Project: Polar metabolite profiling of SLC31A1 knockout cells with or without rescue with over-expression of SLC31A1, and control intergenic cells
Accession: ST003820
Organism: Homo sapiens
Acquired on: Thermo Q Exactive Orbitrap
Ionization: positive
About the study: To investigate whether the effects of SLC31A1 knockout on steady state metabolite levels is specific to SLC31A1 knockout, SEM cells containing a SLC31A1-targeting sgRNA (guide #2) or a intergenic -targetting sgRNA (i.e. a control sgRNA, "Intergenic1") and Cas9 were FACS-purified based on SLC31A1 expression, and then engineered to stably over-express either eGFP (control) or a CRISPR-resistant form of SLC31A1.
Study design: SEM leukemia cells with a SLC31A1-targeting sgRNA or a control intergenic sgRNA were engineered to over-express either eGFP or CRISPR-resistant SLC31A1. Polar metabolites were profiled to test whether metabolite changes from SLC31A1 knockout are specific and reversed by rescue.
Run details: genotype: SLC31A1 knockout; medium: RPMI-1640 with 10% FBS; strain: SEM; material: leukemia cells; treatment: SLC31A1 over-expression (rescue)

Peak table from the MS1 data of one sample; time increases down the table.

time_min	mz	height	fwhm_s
12.03	686.973	2.3e5	11
12.06	245.077	1.1e6	13
12.09	263.087	2.1e6	13
12.09	523.972	1.7e6	14
12.09	239.139	1.6e6	454
12.09	524.956	8.5e5	14
12.09	249.072	8.5e5	13
12.09	528.927	4.7e5	14
12.09	261.072	2.2e5	14
12.09	564.999	2.0e5	14
12.12	444.032	1.3e6	19
12.12	284.197	8.5e5	193
12.12	505.070	7.4e5	6
12.12	131.053	4.5e5	6
12.12	132.077	4.4e5	8
12.12	569.955	2.4e5	14
12.12	528.942	2.4e5	18
12.25	142.938	3.0e5	11
12.25	310.009	3.0e5	13
12.28	297.057	4.3e5	13
12.28	256.030	2.7e5	13
12.28	341.003	2.4e5	19
12.28	322.993	2.4e5	16
12.28	320.061	2.0e5	13
12.33	364.203	6.7e5	18
12.33	185.128	3.0e5	31
12.36	369.250	2.0e6	23
12.36	155.081	3.7e5	55
12.41	505.960	2.6e6	15
12.41	546.988	4.9e5	15
12.41	522.988	4.2e5	15
12.44	527.941	5.0e5	16
12.44	343.234	2.0e5	21
12.49	191.139	2.8e5	23
12.49	606.085	2.7e5	13
12.57	115.087	1.5e6	16
12.57	306.093	8.2e5	13
12.57	328.075	8.0e5	13
12.57	263.087	2.2e5	13
12.63	112.051	1.2e6	42
12.63	189.135	3.7e5	18
12.65	129.139	1.3e6	28
12.68	112.112	5.3e5	29
12.68	245.234	2.3e5	29
12.73	988.589	1.9e5	21
12.76	424.102	4.0e5	13
12.76	464.941	3.1e5	19
12.79	243.158	4.8e5	23
12.79	261.121	3.1e5	47
12.79	440.944	2.2e5	26
12.79	275.208	1.9e5	11
12.82	243.965	9.6e5	24
12.82	284.992	3.0e5	23
12.82	341.003	2.0e5	11
12.84	218.186	1.3e6	28
12.84	259.939	1.8e5	23
12.87	175.144	4.9e5	18
12.87	255.097	2.3e5	39
12.87	130.086	2.3e5	53
12.87	988.707	1.9e5	24
12.87	184.181	1.9e5	435
12.95	158.118	2.1e5	54
12.98	73.076	2.5e5	15
13.00	200.103	2.1e5	36
13.06	586.994	9.2e5	13
13.09	563.978	2.0e6	15
13.09	545.965	1.4e6	15
13.09	562.994	4.6e5	11
13.09	152.057	4.6e5	42
13.09	585.960	3.5e5	15
13.09	567.947	3.4e5	16
13.09	250.038	2.7e5	11
13.09	405.010	2.1e5	13
13.11	162.961	2.1e5	26
13.22	184.943	2.2e5	24
13.39	216.632	3.3e5	23
13.39	779.976	2.2e5	50
13.44	111.092	2.3e6	227
13.44	779.884	2.7e5	31
13.47	72.081	2.7e6	29
13.47	89.107	1.8e6	65
13.52	246.181	2.7e6	23
13.60	72.081	2.5e6	11
13.60	710.365	2.9e5	13
13.60	204.171	2.8e5	37
13.63	779.702	6.2e5	50
13.63	137.116	3.0e5	16
13.63	857.571	2.4e5	31
13.63	715.060	2.1e5	60
13.66	90.095	4.1e5	16
13.66	129.102	2.8e5	21
13.66	857.672	2.5e5	16
13.68	147.076	8.9e5	6
13.68	154.124	6.6e5	18
13.68	84.081	3.8e5	23
13.68	857.471	3.5e5	18
13.71	83.060	2.5e6	13
13.71	714.727	9.1e5	49
13.71	714.644	8.2e5	42
13.71	779.611	7.3e5	29
13.71	714.560	7.0e5	42
13.71	779.428	5.5e5	45
13.71	857.371	3.9e5	16
13.71	136.100	3.2e5	18
13.71	114.111	3.0e5	395
13.74	304.066	2.9e6	13
13.74	665.129	1.7e6	8
13.74	366.041	1.1e6	15
13.74	276.071	8.6e5	13
13.74	714.811	8.1e5	47
13.74	286.056	7.7e5	13
13.74	234.077	6.1e5	15
13.74	226.180	4.8e5	444
13.74	194.045	4.6e5	13
13.74	258.061	4.4e5	13
13.74	555.147	4.4e5	10
13.74	212.055	3.9e5	13
13.74	388.023	3.4e5	16
13.74	425.140	3.2e5	10
13.74	453.172	2.7e5	10
13.74	952.524	2.6e5	10
13.74	857.270	2.6e5	8
13.74	714.394	2.5e5	19
13.74	687.113	2.4e5	10
13.74	422.036	2.0e5	10
13.74	407.055	1.9e5	16
13.74	382.015	1.9e5	13
13.74	857.171	1.9e5	24
13.76	779.793	5.6e5	18
13.76	128.071	1.9e5	65
13.76	250.051	1.9e5	19
13.82	779.338	4.8e5	10
13.84	258.110	4.6e5	10
13.87	130.097	6.5e5	8
13.93	87.092	2.5e6	63
13.93	72.081	2.5e6	31
13.93	100.112	4.3e5	463
13.95	83.060	2.6e6	21
13.95	111.092	2.4e6	16
13.95	88.076	1.6e6	13
13.95	779.520	5.9e5	45
13.95	779.246	2.1e5	16
13.95	715.145	1.9e5	11
13.98	70.065	5.4e5	10
14.01	714.477	4.8e5	52
14.01	117.139	4.1e5	390
14.01	156.102	2.0e5	452
14.03	279.159	1.8e5	454
14.06	253.096	4.5e5	24
14.06	155.107	3.8e5	457
14.06	175.103	3.1e5	18
14.06	169.133	2.8e5	452
14.09	111.092	2.1e6	11
14.09	115.123	1.7e6	462
14.09	175.106	5.9e5	13
14.09	857.370	3.2e5	15
14.09	100.087	2.3e5	37
14.09	175.097	2.1e5	13
14.09	247.202	1.9e5	303
14.09	199.143	1.8e5	24
14.11	158.092	2.8e6	24
14.11	116.071	2.4e6	26
14.11	184.130	8.9e5	23
14.11	827.922	3.8e5	15
14.11	219.109	3.7e5	21
14.11	248.197	2.9e5	39
14.11	709.791	2.9e5	26
14.14	184.124	3.0e6	23
14.14	175.129	1.4e6	18
14.14	197.101	1.2e6	21
14.14	70.065	8.5e5	26
14.14	175.131	8.4e5	16
14.14	175.180	6.7e5	10
14.14	185.118	5.2e5	16
14.14	219.083	4.9e5	19
14.14	175.133	4.8e5	13
14.14	174.088	4.7e5	28
14.14	167.104	3.9e5	24
14.14	175.093	3.9e5	13
14.14	386.207	3.8e5	16
14.14	392.288	2.6e5	459
14.14	175.147	2.4e5	16
14.14	175.143	2.3e5	18
14.14	98.096	2.3e5	459
14.17	175.127	2.4e6	24
14.17	175.056	6.4e5	15
14.17	185.136	4.8e5	21
14.17	114.103	3.1e5	23
14.19	175.125	1.8e6	21
14.19	138.105	7.5e5	16
14.19	185.134	3.6e5	23
14.19	207.109	2.4e5	16
14.19	175.150	2.3e5	10
14.22	175.112	2.7e6	23
14.22	175.112	1.3e6	11
14.22	157.108	6.2e5	18
14.22	175.182	5.0e5	24
14.22	857.471	4.1e5	26
14.22	122.084	2.9e5	26
14.22	187.131	2.7e5	23
14.25	131.081	3.5e5	50
14.25	116.107	2.7e5	462
14.25	159.096	2.1e5	24
14.28	83.060	2.7e6	162
14.28	88.076	1.6e6	18
14.28	185.119	3.7e5	16
14.30	87.092	2.6e6	124
14.30	112.087	5.5e5	44
14.30	124.041	1.9e5	201
14.33	126.066	2.5e5	32
14.36	145.108	2.8e5	32
14.38	123.040	1.3e6	194
14.38	113.071	3.2e5	62
14.41	144.982	1.4e6	196
14.41	136.103	6.6e5	32
14.41	146.092	3.0e5	37
14.41	128.082	2.4e5	54
14.46	138.105	3.9e5	8
14.52	252.163	3.4e5	18
14.55	189.134	1.8e6	20
14.57	111.092	2.2e6	201
14.79	143.154	5.0e5	217
14.95	714.562	2.0e5	8
15.15	287.244	2.0e5	52
15.28	104.107	1.4e6	72
15.39	187.144	3.9e5	455
15.39	89.071	1.9e5	51
15.44	257.933	8.0e5	20
15.44	141.139	3.5e5	462
15.44	284.870	2.4e5	23
15.47	262.888	2.7e5	20
15.69	158.165	3.0e6	82
15.69	88.076	1.7e6	191
15.69	104.071	1.6e6	199
15.69	114.091	1.4e6	191
15.72	113.107	2.9e6	70
15.72	261.121	2.4e5	223
15.85	173.117	1.9e5	191
15.93	159.076	2.1e5	39
15.99	177.087	4.3e5	41
16.02	99.055	2.6e5	72
16.07	117.066	9.6e5	60
16.15	217.191	2.3e5	329
16.32	128.107	3.5e5	454
16.34	87.092	2.3e6	25
16.34	172.133	2.2e6	455
16.37	168.138	6.6e5	455
16.42	145.170	2.3e5	209
16.45	202.180	5.5e5	463
16.45	176.103	3.8e5	28
16.53	152.047	7.1e5	201
16.67	113.107	2.5e6	56
16.67	147.076	2.6e5	38
16.78	89.107	3.0e6	145
16.78	129.139	2.3e6	183
16.94	83.060	1.5e6	18
16.97	87.092	2.2e6	67
16.97	163.071	2.5e5	28
17.02	129.139	2.6e6	15
17.11	194.118	4.1e5	11
17.13	374.904	2.9e5	114
17.19	83.060	1.5e6	29
17.19	75.055	3.8e5	36
17.30	194.117	4.0e5	16
17.30	241.155	2.5e5	209
17.30	197.017	2.4e5	181
17.30	173.136	2.4e5	454
17.32	143.040	8.3e5	158
17.32	109.101	4.2e5	459
17.32	119.040	2.1e5	142
17.32	198.001	2.0e5	186
17.43	105.066	1.2e6	26
17.43	135.076	9.8e5	13
17.49	165.087	7.1e5	26
17.49	296.926	1.8e5	54
17.54	217.107	2.4e5	423
17.60	113.107	2.3e6	7
17.60	147.162	2.7e5	86
17.62	250.177	4.7e5	27
17.65	194.115	1.4e6	29
17.65	250.051	3.0e5	11
17.65	186.944	2.7e5	38
17.68	140.971	5.3e5	13
17.73	89.107	2.6e6	27
17.73	128.947	2.3e6	21
17.73	128.946	1.0e6	6
17.73	128.942	4.6e5	30
17.73	209.126	3.1e5	16
17.73	226.936	2.3e5	46
17.76	168.938	2.6e5	8
17.76	174.149	2.1e5	459
17.78	212.033	1.8e6	25
17.78	128.992	1.0e6	25
17.78	234.928	7.3e5	10
17.78	128.936	3.9e5	25
17.78	234.934	3.7e5	14
17.78	128.966	3.5e5	30
17.78	84.964	3.2e5	21
17.78	319.895	3.1e5	32
17.78	242.284	3.0e5	29
17.78	292.908	2.0e5	13
17.81	234.077	2.9e6	32
17.81	605.793	1.2e6	19
17.81	234.905	9.7e5	19
17.81	866.763	8.2e5	19
17.81	169.980	7.8e5	30
17.81	753.749	6.0e5	13
17.81	292.921	4.7e5	14
17.81	955.688	3.6e5	22
17.81	817.721	3.5e5	17
17.81	941.721	2.5e5	17
17.81	358.881	2.4e5	24
17.81	418.872	2.0e5	16
17.84	932.704	2.2e6	14
17.84	553.814	2.0e6	22
17.84	526.832	2.0e6	22
17.84	866.726	1.7e6	21
17.84	248.931	1.6e6	25
17.84	910.723	1.3e6	21
17.84	709.785	1.1e6	11
17.84	950.740	1.0e6	21
17.84	751.775	7.9e5	17
17.84	667.793	7.5e5	16
17.84	855.767	7.0e5	19
17.84	844.725	6.5e5	21
17.84	583.811	6.3e5	16
17.84	897.758	5.7e5	14
17.84	773.757	5.6e5	14
17.84	404.887	5.4e5	22
17.84	340.865	5.0e5	24
17.84	919.739	5.0e5	16
17.84	827.742	4.3e5	21
17.84	499.828	4.2e5	17
17.84	422.871	4.1e5	21
17.84	355.899	3.6e5	22
17.84	70.754	3.4e5	22
17.84	398.841	3.2e5	16
17.84	594.833	2.9e5	22
17.84	423.880	2.7e5	21
17.84	202.933	2.4e5	13
17.84	77.639	2.2e5	19
17.84	80.084	2.0e5	21
17.86	398.885	2.7e6	25
17.86	822.794	2.3e6	19
17.86	760.794	2.2e6	17
17.86	928.759	1.6e6	21
17.86	844.775	1.5e6	21
17.86	848.721	1.3e6	17
17.86	464.859	1.2e6	17
17.86	729.794	1.1e6	16
17.86	274.894	1.1e6	25
17.86	815.749	9.4e5	14
17.86	274.898	9.2e5	24
17.86	687.802	8.5e5	17
17.86	833.786	8.0e5	13
17.86	968.777	7.6e5	16
17.86	824.767	6.5e5	19
17.86	634.821	6.1e5	14
17.86	877.749	6.0e5	11
17.86	846.749	5.7e5	14
17.86	317.916	4.7e5	24
17.86	593.832	4.6e5	19
17.86	784.745	4.4e5	22
17.86	572.806	4.3e5	11
17.86	380.849	4.1e5	24
17.86	357.908	4.1e5	22
17.86	972.722	3.5e5	17
17.86	360.896	3.5e5	16
17.86	853.794	3.4e5	14
17.86	890.710	3.4e5	17
17.86	487.868	3.2e5	25
17.86	899.730	2.7e5	21
17.86	84.970	2.6e5	19
17.86	256.059	2.5e5	27
17.86	77.643	2.4e5	19
17.86	77.642	2.3e5	17
17.86	623.829	2.2e5	16
17.86	901.703	2.1e5	14
17.86	606.294	2.1e5	11
17.86	739.815	2.1e5	14
17.86	488.870	2.0e5	21
17.89	954.686	2.2e6	21
17.89	128.916	1.0e6	13
17.89	813.776	9.6e5	17
17.89	594.804	9.4e5	19
17.89	771.785	8.6e5	17
17.89	740.786	7.9e5	16
17.89	888.744	7.6e5	10
17.89	875.775	7.1e5	16
17.89	795.739	6.6e5	11
17.89	990.758	6.4e5	21
17.89	128.944	5.6e5	16
17.89	645.811	5.6e5	16
17.89	939.749	5.2e5	17
17.89	292.876	5.1e5	16
17.89	943.691	5.1e5	16
17.89	908.748	5.0e5	14
17.89	707.811	4.5e5	17
17.89	616.815	4.3e5	17
17.89	252.025	4.1e5	29
